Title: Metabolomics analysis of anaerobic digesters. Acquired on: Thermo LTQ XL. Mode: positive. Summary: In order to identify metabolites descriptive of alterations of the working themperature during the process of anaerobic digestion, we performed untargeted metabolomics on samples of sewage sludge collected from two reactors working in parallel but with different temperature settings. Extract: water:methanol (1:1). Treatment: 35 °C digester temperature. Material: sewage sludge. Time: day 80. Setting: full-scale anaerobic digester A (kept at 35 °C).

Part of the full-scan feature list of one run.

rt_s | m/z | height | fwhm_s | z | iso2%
49 | 516.372 | 2.7e4 | 4 | - | -
49 | 546.400 | 2.2e4 | 4 | - | -
49 | 289.162 | 2.1e4 | 6 | - | -
49 | 281.195 | 2.0e4 | 6 | - | -
49 | 730.531 | 1.9e4 | 4 | - | -
49 | 630.442 | 1.4e4 | 6 | - | -
49 | 246.206 | 1.3e4 | 20 | - | -
50 | 556.404 | 8.2e4 | 4 | 2 | -
50 | 585.425 | 7.4e4 | 4 | 2 | -
50 | 515.242 | 6.1e4 | 3 | - | -
50 | 408.331 | 5.6e4 | 3 | - | -
50 | 614.446 | 5.5e4 | 6 | 1 | -
50 | 643.468 | 5.4e4 | 4 | 2 | -
50 | 672.489 | 4.8e4 | 5 | 2 | -
50 | 114.091 | 4.5e4 | 4 | - | -
50 | 580.415 | 2.6e4 | 4 | 2 | -
50 | 308.095 | 2.3e4 | 4 | - | -
50 | 268.097 | 2.2e4 | 9 | - | -
50 | 574.414 | 2.0e4 | 4 | - | -
50 | 378.321 | 2.0e4 | 9 | - | -
50 | 66.149 | 1.7e4 | 7 | - | -
50 | 81.044 | 1.3e4 | 7 | - | -
50 | 701.511 | 1.3e4 | 4 | - | -
50 | 342.247 | 1.3e4 | 4 | - | -
50 | 542.389 | 1.2e4 | 6 | - | -
50 | 484.346 | 1.1e4 | 10 | - | -
51 | 258.242 | 2.6e5 | 5 | 1 | -
51 | 300.289 | 1.5e5 | 4 | - | -
51 | 527.385 | 5.5e4 | 5 | - | -
51 | 372.222 | 1.8e4 | 4 | - | -
51 | 194.636 | 9.5e3 | 13 | - | -
52 | 289.256 | 1.7e4 | 7 | - | -
52 | 387.234 | 1.1e4 | 16 | - | -
52 | 242.284 | 3.5e5 | 4 | 1 | -
52 | 60.044 | 3.1e5 | 12 | - | -
52 | 406.202 | 1.6e5 | 6 | 1 | -
52 | 304.299 | 4.5e4 | 4 | 1 | -
52 | 358.367 | 2.7e4 | 5 | - | -
52 | 356.351 | 1.9e4 | 7 | - | -
53 | 287.116 | 4.0e4 | 13 | - | -
